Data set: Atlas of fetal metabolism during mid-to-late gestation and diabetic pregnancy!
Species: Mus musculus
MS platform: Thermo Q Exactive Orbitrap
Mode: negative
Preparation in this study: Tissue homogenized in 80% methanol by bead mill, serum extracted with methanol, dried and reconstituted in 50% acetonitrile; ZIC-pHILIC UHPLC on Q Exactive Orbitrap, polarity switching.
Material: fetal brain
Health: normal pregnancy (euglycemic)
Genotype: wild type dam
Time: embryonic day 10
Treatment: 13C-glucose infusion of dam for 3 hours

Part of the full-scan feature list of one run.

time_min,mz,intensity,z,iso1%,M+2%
9.37,535.0335,7.4e4,-,-,-
9.37,288.9269,6.8e4,-,-,-
9.37,532.8391,6.5e4,-,-,-
9.37,411.9931,6.3e4,-,-,-
9.37,207.0211,4.8e4,-,-,-
9.37,500.9420,4.6e4,-,-,-
9.37,352.8881,4.5e4,-,-,-
9.37,484.9863,3.2e4,-,-,-
9.42,422.0236,2.2e5,-,-,-
9.42,181.0125,1.4e5,-,-,-
9.42,183.9997,9.0e4,-,-,-
9.42,426.9113,9.0e4,-,-,-
9.42,182.9900,7.9e4,-,-,-
9.42,326.9715,6.0e4,-,-,-
9.42,258.9763,5.4e4,-,-,-
9.42,283.0219,5.1e4,-,-,-
9.42,663.0208,4.9e4,-,-,-
9.42,434.8614,4.5e4,-,-,-
9.42,524.8874,4.4e4,-,-,-
9.42,283.5238,4.2e4,-,-,-
9.42,466.9969,3.7e4,-,-,-
9.42,425.0372,3.2e4,-,-,-
9.42,228.9950,2.5e4,-,-,-
9.42,242.0323,2.4e4,-,-,-
9.42,241.2158,2.2e4,-,-,-
9.42,330.8682,1.9e4,-,-,-
9.48,152.9844,2.9e5,-,-,-
9.48,139.0130,2.4e5,-,-,-
9.48,570.0608,2.0e5,-,-,-
9.48,282.0186,1.4e5,2,54,-
9.48,391.0246,1.4e5,-,-,-
9.48,304.9804,8.6e4,-,-,-
9.48,293.9674,7.0e4,-,-,-
9.48,207.0048,6.4e4,-,-,-
9.48,280.9800,6.0e4,-,-,-
9.48,425.0779,5.5e4,-,-,-
9.48,361.0062,5.4e4,-,-,-
9.48,365.9882,4.2e4,-,-,-
9.48,134.9862,4.0e4,-,-,-
9.48,285.0286,3.7e4,-,-,-
9.48,135.0698,2.8e4,-,-,-
9.53,183.0028,3.1e5,1,6,-
9.53,124.0055,3.0e5,-,-,-
9.53,152.0003,1.4e5,-,-,-
9.53,135.0117,1.1e5,-,-,-
9.53,135.0238,8.8e4,-,-,-
9.53,328.9352,7.6e4,-,-,-
9.53,241.0102,7.0e4,-,-,-
9.53,182.9554,6.8e4,-,-,-
9.53,135.0428,4.0e4,-,-,-
9.53,919.8622,2.8e4,-,-,-
9.53,117.0539,2.7e4,-,-,-
9.53,95.0233,2.6e4,-,-,-
9.53,739.8866,2.5e4,-,-,-
9.53,197.0186,2.5e4,-,-,-
9.53,185.1530,1.9e4,-,-,-
9.53,160.0233,1.8e4,-,-,-
9.58,362.0487,3.1e5,1,24,11
9.58,701.9385,1.1e5,1,20,-
9.58,276.9792,9.7e4,-,-,-
9.58,346.9457,9.2e4,-,-,-
9.58,264.9791,7.2e4,-,-,-
9.58,265.4808,5.3e4,-,-,-
9.58,201.9797,5.1e4,-,-,-
9.58,505.8677,5.0e4,-,-,-
9.58,536.0658,4.9e4,-,-,-
9.58,821.8877,4.9e4,-,-,-
9.58,460.0245,3.0e4,-,-,-
9.58,158.9182,1.9e4,-,-,-
9.58,158.0077,1.6e4,-,-,-
9.64,511.0018,3.3e5,1,16,-
9.64,625.9320,2.7e5,1,38,24
9.64,264.4724,2.0e5,-,-,-
9.64,252.4891,1.9e5,2,17,-
9.64,273.0115,1.8e5,1,27,-
9.64,516.9696,1.7e5,2,48,-
9.64,723.9080,1.6e5,1,31,20
9.64,177.0411,1.6e5,-,-,-
9.64,530.9643,1.5e5,1,42,-
9.64,90.9696,1.5e5,-,-,-
9.64,134.0454,1.5e5,-,-,-
9.64,500.9690,1.3e5,-,-,-
9.64,406.0028,1.0e5,-,-,-
9.64,545.9647,9.2e4,-,-,-
9.64,133.0318,8.2e4,-,-,-
9.64,565.9578,8.1e4,2,49,-
9.64,543.9314,7.9e4,-,-,-
9.64,532.9717,7.8e4,-,-,-
9.64,135.0227,7.6e4,-,-,-
9.64,284.9766,7.0e4,2,35,-
9.64,570.9597,6.6e4,1,37,-
9.64,408.0094,5.8e4,-,-,-
9.64,407.0066,5.7e4,-,-,-
9.64,265.9827,5.1e4,-,-,-
9.64,429.0295,5.1e4,-,-,-
9.64,370.9876,5.0e4,-,-,-
9.64,641.9083,4.3e4,-,-,-
9.64,232.9779,4.0e4,-,-,-
9.64,178.0445,3.9e4,-,-,-
9.64,312.4622,3.8e4,-,-,-
9.64,528.4555,3.6e4,-,-,-
9.64,431.0366,3.4e4,-,-,-
9.64,372.0333,3.4e4,-,-,-
9.64,674.9230,3.3e4,-,-,-
9.64,390.9524,3.0e4,-,-,-
9.64,126.4972,2.8e4,-,-,-
9.64,346.0539,2.8e4,-,-,-
9.64,583.9619,2.6e4,-,-,-
9.64,830.4424,2.4e4,-,-,-
9.64,648.9153,2.0e4,-,-,-
9.64,614.9465,1.9e4,-,-,-
9.64,439.0162,1.9e4,-,-,-
9.64,88.0023,1.9e4,-,-,-
9.64,417.0505,1.6e4,-,-,-
9.64,394.8440,1.5e4,-,-,-
9.69,356.9975,2.0e5,1,29,17
9.69,262.0311,1.2e5,1,27,-
9.69,265.0412,9.2e4,-,-,-
9.69,198.9866,9.2e4,-,-,-
9.69,230.9951,8.6e4,-,-,-
9.69,182.9372,6.6e4,-,-,-
9.69,308.9765,6.2e4,-,-,-
9.69,467.0418,6.2e4,-,-,-
9.69,576.9456,5.6e4,2,70,-
9.69,549.9349,4.6e4,1,32,-
9.69,178.9015,4.1e4,-,-,-
9.69,645.9189,3.4e4,-,-,-
9.69,360.0074,3.1e4,-,-,-
9.69,454.9733,3.1e4,-,-,-
9.69,559.9039,3.1e4,-,-,-
9.69,254.9896,2.9e4,-,-,-
9.69,317.0972,2.9e4,-,-,-
9.69,364.9561,2.9e4,-,-,-
9.69,222.0063,2.8e4,-,-,-
9.69,502.9750,2.6e4,-,-,-
9.69,363.0177,2.0e4,-,-,-
9.69,179.0180,2.0e4,-,-,-
9.69,332.9778,1.9e4,-,-,-
9.69,626.4361,1.8e4,-,-,-
9.69,210.0028,1.6e4,-,-,-
9.69,199.0960,1.4e4,-,-,-
9.75,742.0644,8.7e4,-,-,-
9.75,373.0981,5.4e4,-,-,-
9.75,339.0343,3.8e4,-,-,-
9.75,154.9966,3.0e4,-,-,-
9.80,254.9118,3.0e5,-,-,-
9.80,393.0054,9.7e4,1,24,-
9.80,296.0064,6.2e4,-,-,-
9.80,96.9789,5.9e4,-,-,-
9.80,647.9119,5.8e4,-,-,-
9.80,349.0522,4.7e4,-,-,-
9.80,225.0136,4.1e4,-,-,-
9.80,155.0079,2.7e4,-,-,-
9.80,275.0867,2.4e4,-,-,-
9.80,113.0590,1.7e4,-,-,-
9.86,274.1395,2.3e5,1,12,-
9.86,149.0073,1.0e5,-,-,-
9.86,302.1453,7.9e4,-,-,-
9.86,282.9609,5.2e4,-,-,-
9.86,745.8898,4.0e4,-,-,-
9.86,314.8784,4.0e4,-,-,-
9.86,316.0324,3.1e4,-,-,-
9.86,136.0134,3.1e4,-,-,-
9.86,215.0545,3.0e4,-,-,-
9.86,372.1156,2.9e4,-,-,-
9.86,262.9615,2.1e4,-,-,-
9.86,235.0442,2.0e4,-,-,-
9.86,843.8698,1.7e4,-,-,-
9.86,194.9041,1.6e4,-,-,-
9.86,137.0226,1.3e4,-,-,-
9.91,184.9838,3.1e5,1,13,6
9.91,151.0361,1.9e5,2,17,-
9.91,511.1020,9.7e4,-,-,-
9.91,130.0310,7.2e4,-,-,-
9.91,187.9939,6.1e4,-,-,-
9.91,475.0847,2.0e4,-,-,-
9.91,166.0496,2.0e4,-,-,-
9.91,237.0900,1.6e4,-,-,-
9.91,213.1844,1.1e4,-,-,-
9.96,174.9451,1.7e5,-,-,-
9.96,489.0733,1.1e5,1,22,-
9.96,461.0245,9.7e4,1,16,-
9.96,288.0822,9.4e4,-,-,-
9.96,443.0139,6.5e4,-,-,-
9.96,154.9732,6.5e4,-,-,-
9.96,326.9789,6.0e4,-,-,-
9.96,325.0634,5.7e4,-,-,-
9.96,459.0632,5.3e4,-,-,-
9.96,336.8855,5.2e4,-,-,-
9.96,423.0399,4.8e4,-,-,-
9.96,238.9088,4.0e4,-,-,-
9.96,260.1234,3.2e4,-,-,-
9.96,607.1712,3.2e4,-,-,-
9.96,521.0170,2.5e4,-,-,-
9.96,159.0645,2.2e4,-,-,-
9.96,356.8597,2.2e4,-,-,-
9.96,495.1079,2.1e4,-,-,-
9.96,272.9224,1.9e4,-,-,-
9.96,276.8935,1.7e4,-,-,-
9.96,532.8394,1.5e4,-,-,-
9.96,234.9122,1.2e4,-,-,-
9.96,125.0226,1.2e4,-,-,-
9.96,142.0855,1.1e4,-,-,-
10.02,402.0086,2.1e5,1,14,-
10.02,338.0645,1.7e5,-,-,-
10.02,168.9794,1.4e5,-,-,-
10.02,182.9346,8.2e4,-,-,-
10.02,182.0078,7.7e4,-,-,-
10.02,252.9228,3.0e4,-,-,-
10.02,220.8981,2.7e4,-,-,-
10.02,260.8908,2.3e4,-,-,-
10.02,196.9273,2.0e4,-,-,-
10.02,224.9142,1.9e4,-,-,-
10.02,216.9142,1.8e4,-,-,-
10.02,134.9237,1.4e4,-,-,-
10.02,94.9687,1.3e4,-,-,-
10.02,172.0235,1.2e4,-,-,-
10.07,505.0742,7.1e4,-,-,-
10.07,195.0063,5.6e4,-,-,-
10.07,390.9791,2.0e4,-,-,-
10.07,155.1060,1.5e4,-,-,-
10.07,380.0130,1.4e4,-,-,-
10.07,217.0702,1.4e4,-,-,-
10.07,259.0114,1.1e4,-,-,-
10.07,100.0386,1.1e4,-,-,-
10.13,200.9846,3.0e5,1,8,-
10.13,236.0219,1.9e5,-,-,-
10.13,96.9576,1.3e5,-,-,-
10.13,289.0662,1.0e5,-,-,-
10.13,115.0019,9.8e4,-,-,-
10.13,313.0023,9.2e4,-,-,-
10.13,118.9968,7.7e4,-,-,-
10.13,312.0060,2.1e4,-,-,-
10.13,618.5359,2.1e4,-,-,-
10.13,851.0567,2.1e4,-,-,-
10.13,298.9614,1.3e4,-,-,-
10.13,198.9902,1.2e4,-,-,-
10.13,173.0437,1.2e4,-,-,-
10.13,158.0077,1.2e4,-,-,-
10.18,633.1237,2.6e5,1,24,8
10.18,731.0999,1.5e5,1,27,10
10.18,306.0654,9.2e4,-,-,-
10.18,667.0609,9.0e4,1,39,52
10.18,156.0032,8.5e4,-,-,-
10.18,307.1495,8.2e4,1,15,-
10.18,807.0943,6.3e4,-,-,-
10.18,829.0756,6.2e4,1,32,-
10.18,655.1058,3.8e4,-,-,-
10.18,753.0810,3.4e4,-,-,-
10.18,112.0134,3.2e4,-,-,-
10.18,569.5480,3.2e4,2,51,-
10.18,649.0941,2.6e4,-,-,-
10.18,747.0660,2.1e4,-,-,-
10.18,333.0266,2.1e4,-,-,-
10.18,78.7922,1.8e4,-,-,-
10.24,588.0715,2.2e5,1,31,12
10.24,353.0025,1.1e5,-,-,-
10.24,254.9802,9.6e4,-,-,-
10.24,209.9742,6.5e4,-,-,-
10.24,262.9519,6.1e4,-,-,-
10.24,88.9946,5.3e4,-,-,-
10.24,275.0869,3.7e4,-,-,-
10.24,714.2405,3.6e4,-,-,-
10.24,293.5324,3.5e4,-,-,-
10.24,88.9890,3.2e4,-,-,-
10.24,175.9969,2.1e4,-,-,-
10.24,356.3851,2.1e4,-,-,-
10.24,181.0239,1.9e4,-,-,-
10.24,213.0138,1.3e4,-,-,-
10.29,210.9706,2.3e5,-,-,-
10.29,204.9972,2.2e5,-,-,-
10.29,535.0810,1.6e5,2,36,-
10.29,288.9481,1.4e5,-,-,-
10.29,744.0800,1.3e5,1,25,-
10.29,200.9636,1.1e5,-,-,-
10.29,228.9195,1.0e5,-,-,-
10.29,371.5361,9.3e4,2,25,-
10.29,208.9451,7.9e4,-,-,-
10.29,110.9682,6.8e4,-,-,-
10.29,270.9376,5.1e4,-,-,-
10.29,610.1092,4.8e4,-,-,-
10.29,287.9517,3.5e4,-,-,-
10.29,298.0445,3.5e4,-,-,-
10.29,366.9247,2.5e4,-,-,-
10.29,554.1197,2.2e4,-,-,-
10.29,128.9661,1.7e4,-,-,-
10.29,243.4706,1.6e4,-,-,-
10.35,201.1340,1.9e5,1,8,-
10.35,88.9956,5.7e4,-,-,-
10.35,99.0070,3.1e4,-,-,-
10.35,201.0388,2.6e4,-,-,-
10.35,198.0028,2.5e4,-,-,-
10.35,138.9860,2.0e4,-,-,-
10.35,304.5513,1.9e4,-,-,-
10.35,198.9525,1.1e4,-,-,-
10.41,261.0714,1.3e5,-,-,-
10.41,169.9835,7.5e4,-,-,-
10.41,208.9359,6.2e4,-,-,-
10.41,140.9645,4.7e4,-,-,-
10.41,404.0406,4.3e4,-,-,-
10.41,465.9793,3.3e4,-,-,-
10.41,170.9916,2.5e4,-,-,-
10.41,96.9815,2.4e4,-,-,-
10.41,452.0798,2.3e4,-,-,-
10.41,180.9794,2.0e4,-,-,-
10.41,157.0599,1.4e4,-,-,-
10.47,118.9402,2.5e5,-,-,-
10.47,216.9170,1.8e5,-,-,-
10.47,298.0254,1.2e5,-,-,-
10.47,308.0462,1.1e5,-,-,-
10.47,267.9511,9.3e4,-,-,-
10.47,176.9151,8.4e4,-,-,-
10.47,247.0557,8.0e4,-,-,-
10.47,97.9577,7.6e4,-,-,-
10.47,314.8941,6.7e4,-,-,-
10.47,232.8818,6.2e4,-,-,-
10.47,246.0604,6.0e4,-,-,-
10.47,344.0272,5.9e4,-,-,-
10.47,176.9248,5.6e4,-,-,-
10.47,218.9034,5.2e4,-,-,-
10.47,314.8843,5.2e4,-,-,-
10.47,158.9326,5.2e4,-,-,-
10.47,336.8662,4.7e4,-,-,-
10.47,79.9553,4.4e4,-,-,-
10.47,298.0349,4.1e4,-,-,-
10.47,282.9516,4.0e4,-,-,-
10.47,136.9382,3.4e4,-,-,-
10.47,304.9803,3.3e4,-,-,-
10.47,152.9157,2.9e4,-,-,-
10.47,395.0851,2.4e4,-,-,-
10.47,336.8757,2.4e4,-,-,-
10.47,134.9141,2.3e4,-,-,-
10.47,232.8913,2.2e4,-,-,-
10.47,180.9410,2.0e4,-,-,-
10.47,302.9647,1.9e4,-,-,-
10.47,345.0224,1.9e4,-,-,-
10.47,229.0451,1.7e4,-,-,-
10.47,320.0167,1.7e4,-,-,-
10.47,603.9520,1.6e4,-,-,-
10.47,203.0543,1.3e4,-,-,-
10.47,292.9124,1.3e4,-,-,-
10.52,174.9356,3.1e5,-,-,-
10.52,195.9252,1.9e5,-,-,-
10.52,96.9482,1.1e5,-,-,-
10.52,254.9023,9.8e4,-,-,-
10.52,270.9240,9.1e4,-,-,-
10.52,306.9961,6.6e4,-,-,-
10.52,238.8994,4.5e4,-,-,-
10.52,252.9133,3.6e4,-,-,-
10.52,254.8928,3.3e4,-,-,-
10.52,238.8901,3.2e4,-,-,-
10.52,96.9704,2.7e4,-,-,-
10.52,136.9508,2.1e4,-,-,-
10.58,272.9130,7.5e4,-,-,-
10.58,254.9895,3.3e4,-,-,-
10.58,197.0076,2.5e4,-,-,-
10.58,166.9967,2.4e4,-,-,-
10.58,352.9565,2.1e4,-,-,-
10.58,86.0230,2.0e4,-,-,-
10.58,196.9393,1.6e4,-,-,-
10.63,253.4655,5.5e4,2,40,-
10.63,252.9586,5.0e4,-,-,-
10.63,282.0275,3.9e4,-,-,-
10.63,700.8798,3.4e4,1,51,-
10.63,240.9753,3.0e4,-,-,-
10.63,96.9711,2.5e4,-,-,-
10.63,273.4632,2.2e4,-,-,-
10.63,275.0159,2.0e4,-,-,-
10.63,196.8926,1.7e4,-,-,-
10.63,408.0092,1.4e4,-,-,-
10.69,485.9683,2.9e5,1,47,-
10.69,402.9926,1.9e5,1,24,13
10.69,487.9751,1.5e5,1,26,-
10.69,131.0241,1.4e5,-,-,-
10.69,507.9373,8.1e4,1,52,-
10.69,602.9042,6.9e4,1,45,27
10.69,580.9350,6.1e4,1,21,-
10.69,290.9661,6.0e4,-,-,-
10.69,98.9651,5.6e4,-,-,-
10.69,624.8858,5.0e4,-,-,-
10.69,493.9428,4.6e4,2,60,-
10.69,520.9038,4.1e4,-,-,-
10.69,509.9440,4.0e4,1,39,-
10.69,494.9451,3.6e4,2,73,-
10.69,265.4659,3.4e4,-,-,-
10.69,158.9232,2.9e4,-,-,-
10.69,254.4689,2.8e4,-,-,-
10.69,406.0024,2.6e4,-,-,-
10.69,323.0267,2.5e4,-,-,-
10.69,553.9184,2.3e4,-,-,-
10.69,445.0243,2.3e4,-,-,-
10.69,392.9012,2.0e4,-,-,-
10.69,200.9918,2.0e4,-,-,-
10.69,543.9322,1.7e4,-,-,-
10.69,169.1215,1.5e4,-,-,-
10.69,542.8860,1.4e4,-,-,-
10.69,463.9966,1.3e4,-,-,-
10.69,142.0855,1.2e4,-,-,-
10.74,85.0278,2.3e5,-,-,-
10.74,294.9917,1.9e5,1,15,14
